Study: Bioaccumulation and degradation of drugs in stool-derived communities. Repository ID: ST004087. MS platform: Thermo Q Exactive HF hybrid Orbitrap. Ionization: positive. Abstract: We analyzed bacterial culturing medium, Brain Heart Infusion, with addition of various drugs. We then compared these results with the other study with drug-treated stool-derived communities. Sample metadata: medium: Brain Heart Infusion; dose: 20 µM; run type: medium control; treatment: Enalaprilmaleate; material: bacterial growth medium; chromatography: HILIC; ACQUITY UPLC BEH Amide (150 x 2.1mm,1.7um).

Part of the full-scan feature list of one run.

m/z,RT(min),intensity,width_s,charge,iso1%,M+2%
238.0453,2.85,5.0e5,2,-,-,-
272.1970,2.85,5.0e5,4,-,-,-
189.1235,2.85,4.9e5,4,-,-,-
137.6100,2.85,4.5e5,2,-,-,-
474.2920,2.85,4.4e5,5,-,-,-
99.3054,2.85,4.3e5,2,-,-,-
249.1448,2.85,4.1e5,3,-,-,-
62.0606,2.85,3.3e5,2,-,-,-
552.2302,2.85,4.5e6,2,1,26,-
644.3074,2.85,4.2e6,2,1,29,-
170.0924,2.85,3.8e6,2,-,-,-
723.3648,2.85,2.8e6,2,3,88,-
341.2185,2.85,2.6e6,3,-,-,-
713.4195,2.85,2.4e6,2,1,39,-
315.1662,2.85,2.0e6,2,-,-,-
227.6548,2.85,1.8e6,3,2,32,-
511.2508,2.85,1.5e6,3,1,24,-
211.1078,2.85,1.4e6,2,-,-,-
213.1711,2.85,1.3e6,2,-,-,-
343.2342,2.85,1.3e6,4,-,-,-
278.1349,2.85,1.3e6,3,-,-,-
385.2197,2.85,7.1e5,2,-,-,-
533.2672,2.85,7.1e5,2,-,-,-
131.3327,2.85,6.8e5,3,-,-,-
157.1336,2.85,5.5e5,3,-,-,-
131.3358,2.85,4.6e5,3,-,-,-
395.7447,2.85,4.3e5,2,-,-,-
173.0212,2.85,3.9e5,2,-,-,-
582.2892,2.85,3.5e5,2,-,-,-
404.2332,2.85,3.5e5,2,-,-,-
334.1610,2.86,3.9e6,2,1,12,-
290.1347,2.86,3.3e6,3,1,12,-
463.2038,2.86,2.0e6,3,-,-,-
234.0973,2.86,1.9e6,5,-,-,-
387.1874,2.86,1.8e6,2,-,-,-
502.2988,2.86,1.2e6,3,-,-,-
519.2933,2.86,1.2e6,3,-,-,-
450.2570,2.86,1.1e6,3,-,-,-
351.2031,2.86,1.1e6,3,-,-,-
319.1501,2.86,1.0e6,2,-,-,-
679.6845,2.86,9.9e5,2,3,106,-
428.2143,2.86,8.4e5,4,-,-,-
507.2689,2.86,7.6e5,3,2,56,-
372.1878,2.86,5.6e5,6,-,-,-
757.3736,2.86,4.7e5,5,-,-,-
427.2302,2.86,4.6e5,4,-,-,-
506.2452,2.86,4.4e5,3,-,-,-
268.1655,2.86,4.4e5,4,-,-,-
476.2350,2.86,4.2e5,3,-,-,-
251.6529,2.86,3.7e5,2,-,-,-
160.0798,2.86,3.5e5,2,-,-,-
452.2507,2.86,3.4e5,4,-,-,-
252.1079,2.87,3.4e6,6,1,9,-
428.2619,2.87,2.2e6,2,-,-,-
443.2181,2.87,1.8e6,2,2,41,-
365.1055,2.87,1.6e6,2,-,-,-
348.0706,2.87,1.6e6,2,-,-,-
403.1822,2.87,9.9e5,3,-,-,-
358.1721,2.87,8.7e5,3,-,-,-
409.2201,2.87,8.6e5,4,-,-,-
287.1172,2.87,8.5e5,2,-,-,-
318.1298,2.87,7.1e5,5,-,-,-
288.2277,2.87,7.0e5,2,-,-,-
325.1131,2.87,7.0e5,2,-,-,-
434.2248,2.87,6.3e5,3,-,-,-
529.3344,2.87,5.3e5,2,-,-,-
214.6344,2.87,5.3e5,2,-,-,-
432.2820,2.87,4.7e5,3,-,-,-
373.1835,2.87,4.4e5,5,-,-,-
103.1233,2.87,3.7e5,2,-,-,-
332.1457,2.87,3.5e5,5,-,-,-
359.1561,2.87,3.2e5,4,-,-,-
405.1982,2.87,3.8e6,3,-,-,-
416.2140,2.87,2.8e6,2,1,19,-
600.2992,2.87,2.3e6,2,1,35,-
442.7478,2.87,1.9e6,2,2,64,-
418.2662,2.87,1.7e6,3,1,28,-
724.3152,2.87,1.5e6,2,-,-,-
559.2726,2.87,1.1e6,3,-,-,-
267.1011,2.87,8.3e5,2,-,-,-
300.1665,2.87,8.2e5,3,-,-,-
174.1602,2.87,7.9e5,2,-,-,-
596.3765,2.87,6.0e5,3,-,-,-
485.2355,2.87,5.9e5,3,-,-,-
352.7268,2.87,5.1e5,2,-,-,-
669.3563,2.87,5.0e5,2,-,-,-
488.2834,2.87,4.9e5,3,-,-,-
421.1929,2.87,4.3e5,3,-,-,-
436.2308,2.87,4.1e5,2,-,-,-
369.7295,2.87,3.5e5,2,-,-,-
414.2712,2.88,3.5e6,2,1,22,-
375.2236,2.88,3.2e6,3,1,20,-
375.2354,2.88,3.0e6,3,1,20,-
443.7429,2.88,2.8e6,3,2,55,-
373.2447,2.88,2.7e6,3,-,-,-
661.3311,2.88,2.4e6,3,3,114,-
294.1673,2.88,2.1e6,2,-,-,-
118.0654,2.88,1.6e6,16,-,-,-
187.1260,2.88,1.6e6,2,-,-,-
398.2038,2.88,1.3e6,2,-,-,-
425.7243,2.88,1.3e6,2,-,-,-
198.0874,2.88,1.1e6,3,-,-,-
444.2817,2.88,1.0e6,4,-,-,-
381.2136,2.88,8.3e5,3,-,-,-
465.2013,2.88,7.2e5,2,-,-,-
422.7355,2.88,6.1e5,2,-,-,-
325.0433,2.88,6.1e5,2,-,-,-
414.2112,2.88,4.8e5,2,-,-,-
318.6769,2.88,3.5e5,3,-,-,-
357.2497,2.89,4.6e6,2,1,19,-
549.3035,2.89,4.4e6,2,1,25,-
179.1285,2.89,4.1e6,2,2,19,-
185.1285,2.89,3.4e6,3,2,13,-
360.6875,2.89,2.5e6,3,2,33,-
402.2462,2.89,2.4e6,3,1,21,-
400.2556,2.89,1.8e6,2,-,-,-
416.2617,2.89,1.7e6,3,-,-,-
388.2556,2.89,1.6e6,6,-,-,-
111.5591,2.89,1.4e6,2,-,-,-
435.2085,2.89,1.2e6,2,-,-,-
147.5873,2.89,1.1e6,2,-,-,-
617.6511,2.89,1.1e6,2,3,124,-
111.5616,2.89,1.0e6,2,-,-,-
589.2827,2.89,9.5e5,2,-,-,-
460.2752,2.89,8.8e5,2,-,-,-
626.3874,2.89,7.4e5,2,-,-,-
489.2307,2.89,7.2e5,4,-,-,-
61.5447,2.89,6.1e5,2,-,-,-
250.1656,2.89,5.2e5,2,-,-,-
68.5461,2.89,5.2e5,2,-,-,-
499.2987,2.89,5.1e5,3,-,-,-
61.5456,2.89,4.8e5,2,-,-,-
247.1783,2.89,4.7e5,2,-,-,-
612.3716,2.89,4.7e5,2,-,-,-
318.2028,2.89,4.4e5,4,-,-,-
402.1985,2.89,4.1e5,6,-,-,-
68.5472,2.89,4.0e5,2,-,-,-
297.1921,2.89,3.5e5,2,-,-,-
205.0820,2.89,4.2e6,3,1,7,-
331.2090,2.89,4.2e6,2,-,-,-
679.3527,2.89,4.1e6,2,1,36,-
422.2505,2.89,2.0e6,2,1,24,-
374.2395,2.89,1.9e6,7,-,-,-
275.1552,2.89,1.8e6,2,-,-,-
345.1769,2.89,1.6e6,2,-,-,-
383.2037,2.89,1.4e6,3,-,-,-
413.7626,2.89,1.4e6,2,-,-,-
462.2197,2.89,1.2e6,2,-,-,-
546.2403,2.89,1.2e6,2,1,33,-
412.2192,2.89,1.1e6,2,-,-,-
225.1236,2.89,1.0e6,2,-,-,-
306.1296,2.89,8.8e5,3,-,-,-
474.2675,2.89,7.0e5,4,-,-,-
764.3654,2.89,6.2e5,2,-,-,-
224.1393,2.89,5.9e5,2,-,-,-
349.1905,2.89,5.3e5,2,-,-,-
521.2761,2.89,5.3e5,2,2,75,-
386.2037,2.89,5.3e5,2,-,-,-
224.6230,2.89,4.9e5,2,-,-,-
547.2906,2.89,4.9e5,3,-,-,-
363.2007,2.89,4.7e5,2,-,-,-
199.6236,2.89,4.5e5,2,-,-,-
608.2958,2.89,4.3e5,2,-,-,-
700.3263,2.89,4.0e5,3,-,-,-
295.0961,2.89,3.7e5,2,-,-,-
172.1207,2.89,3.7e5,4,-,-,-
338.1824,2.90,4.0e6,2,1,18,-
163.0714,2.90,3.3e6,3,-,-,-
382.6861,2.90,2.4e6,2,2,46,-
180.0867,2.90,2.3e6,2,-,-,-
348.1404,2.90,2.1e6,2,-,-,-
201.0871,2.90,1.9e6,2,-,-,-
312.1669,2.90,1.5e6,2,-,-,-
188.1395,2.90,9.8e5,2,-,-,-
504.2483,2.90,8.9e5,2,-,-,-
455.2255,2.90,8.8e5,4,-,-,-
802.4459,2.90,7.8e5,2,-,-,-
489.2763,2.90,7.1e5,2,-,-,-
257.1608,2.90,6.8e5,3,-,-,-
187.0713,2.90,6.5e5,3,-,-,-
522.2660,2.90,6.4e5,2,-,-,-
323.1450,2.90,6.3e5,4,-,-,-
263.6346,2.90,6.3e5,2,-,-,-
370.1724,2.90,6.1e5,2,-,-,-
401.1782,2.90,6.1e5,2,-,-,-
275.1349,2.90,5.5e5,6,-,-,-
265.1948,2.90,5.3e5,4,-,-,-
729.0291,2.90,5.1e5,2,-,-,-
240.0975,2.90,4.8e5,3,-,-,-
310.1762,2.91,3.5e6,3,1,18,-
373.1718,2.91,3.1e6,2,-,-,-
328.1061,2.91,3.1e6,3,-,-,-
259.1401,2.91,3.0e6,3,1,10,-
74.0241,2.91,2.7e6,2,-,-,-
631.2758,2.91,1.8e6,2,1,25,-
405.7110,2.91,1.3e6,2,-,-,-
545.2559,2.91,8.6e5,3,-,-,-
485.7716,2.91,8.5e5,2,2,37,-
406.1820,2.91,8.0e5,3,-,-,-
368.6975,2.91,7.1e5,2,-,-,-
304.6518,2.91,7.0e5,2,-,-,-
302.1347,2.91,7.0e5,3,-,-,-
264.1078,2.91,5.8e5,3,-,-,-
581.8147,2.91,5.8e5,1,-,-,-
339.1401,2.91,5.5e5,3,-,-,-
388.1827,2.91,5.3e5,2,-,-,-
392.1661,2.91,4.9e5,2,-,-,-
523.2251,2.91,4.8e5,2,-,-,-
725.3593,2.91,4.4e5,2,-,-,-
70.0293,2.91,4.2e5,2,-,-,-
350.1558,2.91,4.2e5,2,-,-,-
132.0656,2.91,4.1e5,3,-,-,-
409.2072,2.91,4.0e5,3,-,-,-
306.6895,2.91,3.9e5,3,-,-,-
401.7262,2.91,3.5e5,2,-,-,-
157.1085,2.91,3.9e6,2,2,12,-
282.1184,2.91,3.4e6,2,-,-,-
178.0710,2.91,3.4e6,3,-,-,-
324.0592,2.91,2.9e6,2,-,-,-
204.0979,2.91,2.5e6,2,-,-,-
133.5843,2.91,2.5e6,2,-,-,-
220.0816,2.91,1.8e6,2,-,-,-
274.1034,2.91,1.4e6,2,-,-,-
259.0926,2.91,1.2e6,2,-,-,-
561.2516,2.91,1.1e6,4,-,-,-
112.0508,2.91,1.0e6,2,-,-,-
208.0816,2.91,1.0e6,2,-,-,-
546.2883,2.91,5.8e5,2,-,-,-
317.1457,2.91,4.9e5,2,-,-,-
886.4139,2.91,3.9e5,2,-,-,-
336.6910,2.91,3.6e5,2,-,-,-
449.1882,2.91,3.5e5,4,-,-,-
295.1137,2.92,3.7e6,2,1,14,-
305.1455,2.92,3.2e6,2,-,-,-
161.1285,2.92,2.0e6,2,-,-,-
250.0923,2.92,1.8e6,2,-,-,-
403.2301,2.92,1.7e6,8,-,-,-
192.0867,2.92,1.4e6,2,-,-,-
238.0921,2.92,1.1e6,2,-,-,-
408.2092,2.92,9.4e5,2,-,-,-
249.1452,2.92,9.3e5,1,-,-,-
309.1292,2.92,9.0e5,2,-,-,-
253.0854,2.92,8.3e5,2,-,-,-
555.2045,2.92,7.8e5,2,-,-,-
344.2004,2.92,6.7e5,2,-,-,-
292.1027,2.92,6.6e5,2,-,-,-
556.2985,2.92,6.5e5,2,2,91,-
590.2988,2.92,6.4e5,2,-,-,-
378.1507,2.92,6.4e5,2,-,-,-
323.6652,2.92,6.4e5,2,2,52,-
347.1561,2.92,6.2e5,6,-,-,-
283.1524,2.92,6.2e5,2,-,-,-
389.2157,2.92,6.1e5,3,-,-,-
264.1190,2.92,5.8e5,2,-,-,-
197.0922,2.92,5.5e5,2,-,-,-
666.6633,2.92,5.3e5,2,3,75,-
762.4138,2.92,4.4e5,2,-,-,-
324.1839,2.92,4.2e5,2,-,-,-
279.1978,2.92,3.5e5,3,-,-,-
253.1296,2.93,4.3e6,2,1,11,-
143.1054,2.93,3.9e6,2,-,-,-
303.2027,2.93,3.3e6,3,1,15,-
136.5896,2.93,2.8e6,2,-,-,-
285.2034,2.93,2.5e6,2,-,-,-
262.1035,2.93,2.1e6,2,-,-,-
646.3232,2.93,1.4e6,2,3,180,-
231.0977,2.93,1.4e6,4,-,-,-
313.1747,2.93,1.1e6,2,-,-,-
381.7107,2.93,1.0e6,2,-,-,-
322.1799,2.93,7.1e5,2,-,-,-
435.1726,2.93,6.2e5,2,-,-,-
277.6559,2.93,5.8e5,2,-,-,-
389.1667,2.93,5.7e5,2,-,-,-
476.2711,2.93,5.6e5,5,-,-,-
435.2409,2.93,5.5e5,2,-,-,-
353.1560,2.93,5.1e5,2,-,-,-
171.1128,2.93,4.5e5,2,-,-,-
272.1718,2.93,4.1e6,2,1,14,-
476.1992,2.93,3.6e6,2,-,-,-
234.1085,2.93,3.5e6,4,1,9,-
364.0654,2.93,3.5e6,2,-,-,-
589.3100,2.93,1.4e6,3,2,55,-
361.2197,2.93,1.3e6,2,-,-,-
695.6732,2.93,1.2e6,2,3,109,-
361.2080,2.93,1.0e6,2,-,-,-
404.2505,2.93,9.8e5,5,-,-,-
93.0451,2.93,9.1e5,2,-,-,-
436.2404,2.93,9.1e5,2,-,-,-
83.0608,2.93,8.7e5,2,-,-,-
400.7190,2.93,8.6e5,2,-,-,-
152.0566,2.93,7.0e5,2,-,-,-
440.2387,2.93,6.2e5,3,-,-,-
481.1604,2.93,5.6e5,2,-,-,-
395.2041,2.93,4.9e5,2,-,-,-
111.0556,2.93,4.4e5,2,-,-,-
342.1775,2.93,3.7e5,3,-,-,-
157.0744,2.94,3.0e6,2,-,-,-
446.2609,2.94,3.0e6,2,1,18,-
95.0607,2.94,1.2e6,2,-,-,-
315.2027,2.94,9.3e5,4,-,-,-
251.1918,2.94,8.4e5,2,-,-,-
249.1577,2.94,5.5e5,2,-,-,-
427.2300,2.94,5.2e5,4,-,-,-
533.2940,2.94,5.1e5,2,-,-,-
445.2772,2.94,4.0e5,4,-,-,-
213.1346,2.94,3.9e5,2,-,-,-
460.2518,2.94,3.7e5,5,-,-,-
257.1974,2.95,2.1e6,3,-,-,-
675.2836,2.95,1.7e6,2,-,-,-
400.2305,2.95,1.7e6,2,-,-,-
221.0768,2.95,1.4e6,2,-,-,-
260.1719,2.95,1.3e6,2,-,-,-
252.1345,2.95,1.2e6,2,-,-,-
261.1194,2.95,1.2e6,2,-,-,-
193.0819,2.95,1.2e6,2,-,-,-
181.1565,2.95,9.4e5,2,-,-,-
414.2460,2.95,9.2e5,3,-,-,-
290.2075,2.95,8.1e5,3,-,-,-
408.2344,2.95,7.0e5,6,-,-,-
574.8069,2.95,6.3e5,2,-,-,-
114.1028,2.95,4.5e5,2,-,-,-
158.0925,2.95,3.1e6,3,-,-,-
457.2771,2.95,2.3e6,2,-,-,-
336.1402,2.95,1.8e6,2,-,-,-
582.3021,2.95,1.5e6,3,2,45,-
675.3307,2.95,1.2e6,3,-,-,-
440.2140,2.95,9.7e5,2,-,-,-
265.2388,2.95,8.4e5,3,-,-,-
275.1790,2.95,7.9e5,3,-,-,-
734.8717,2.95,7.7e5,3,2,95,-
263.0874,2.96,2.3e6,3,-,-,-
322.7082,2.96,1.3e6,2,-,-,-
101.1076,2.96,1.2e6,3,-,-,-
174.1350,2.96,1.1e6,2,-,-,-
74.0245,2.96,8.1e5,2,-,-,-
113.0712,2.96,7.6e5,2,-,-,-
112.0872,2.96,7.6e5,4,-,-,-
335.1561,2.96,6.3e5,2,-,-,-
388.2306,2.96,6.2e5,5,-,-,-
258.1871,2.96,4.8e5,5,-,-,-
111.0919,2.96,4.7e5,3,-,-,-
341.6851,2.96,3.9e5,4,-,-,-
138.1366,2.97,3.8e6,2,-,-,-
372.2244,2.97,2.8e6,2,-,-,-
293.2183,2.97,1.9e6,2,-,-,-
577.2472,2.97,1.8e6,3,-,-,-
360.2242,2.97,1.7e6,4,-,-,-
669.3522,2.97,1.6e6,2,2,63,-
112.0759,2.97,1.0e6,2,-,-,-
191.0663,2.97,9.7e5,3,-,-,-
92.1313,2.97,9.4e5,2,-,-,-
611.3048,2.97,8.7e5,3,2,93,-
220.0927,2.97,7.3e5,3,-,-,-
147.6138,2.97,7.0e5,2,-,-,-
154.1569,2.97,6.9e5,2,-,-,-
431.2614,2.97,5.7e5,4,-,-,-
329.1934,2.97,5.1e5,4,-,-,-
438.7364,2.97,4.6e5,4,-,-,-
490.2147,2.97,3.5e6,2,1,25,-
430.2411,2.97,3.5e6,2,1,16,24
257.2336,2.97,3.2e6,2,1,16,-
247.6579,2.97,2.8e6,4,-,-,-
317.1932,2.97,2.3e6,2,-,-,-
70.0657,2.97,1.6e6,4,-,-,-
231.6227,2.97,1.2e6,2,-,-,-
313.1871,2.97,1.1e6,2,-,-,-
428.2168,2.97,7.1e5,2,-,-,-
102.0917,2.97,6.8e5,4,-,-,-
61.5384,2.97,5.5e5,2,-,-,-
443.2614,2.97,4.8e5,2,-,-,-
416.2500,2.97,4.5e5,2,-,-,-
609.2993,2.97,4.3e5,2,-,-,-
503.2817,2.97,4.0e5,5,-,-,-
289.1872,2.98,3.3e6,2,-,-,-
494.3087,2.98,3.0e6,2,1,27,-
396.2368,2.98,2.5e6,2,2,53,-
533.2748,2.98,1.2e6,2,-,-,-
411.2170,2.98,7.6e5,2,-,-,-
390.2348,2.98,6.4e5,3,-,-,-
229.6761,2.98,6.1e5,2,-,-,-
301.1872,2.98,5.5e5,3,-,-,-
99.0920,2.98,4.9e5,2,-,-,-
120.6074,2.98,4.8e5,3,-,-,-
418.2426,2.98,4.2e5,4,-,-,-
61.5393,2.98,4.2e5,2,-,-,-
417.2455,2.98,4.0e5,2,-,-,-
213.0983,2.99,2.7e6,4,1,16,-
391.2011,2.99,2.3e6,2,-,-,-
257.1245,2.99,2.2e6,4,-,-,-
285.1194,2.99,1.7e6,3,-,-,-
347.2041,2.99,1.2e6,2,-,-,-
662.8229,2.99,1.1e6,4,2,90,-
260.0531,2.99,1.1e6,2,-,-,-
477.7511,2.99,8.7e5,2,-,-,-
657.3288,2.99,8.5e5,3,2,129,-
402.2346,2.99,7.9e5,2,-,-,-
447.2566,2.99,7.7e5,5,-,-,-
257.1792,2.99,7.6e5,3,-,-,-
493.1778,2.99,7.1e5,2,-,-,-
439.5900,2.99,6.0e5,2,-,-,-
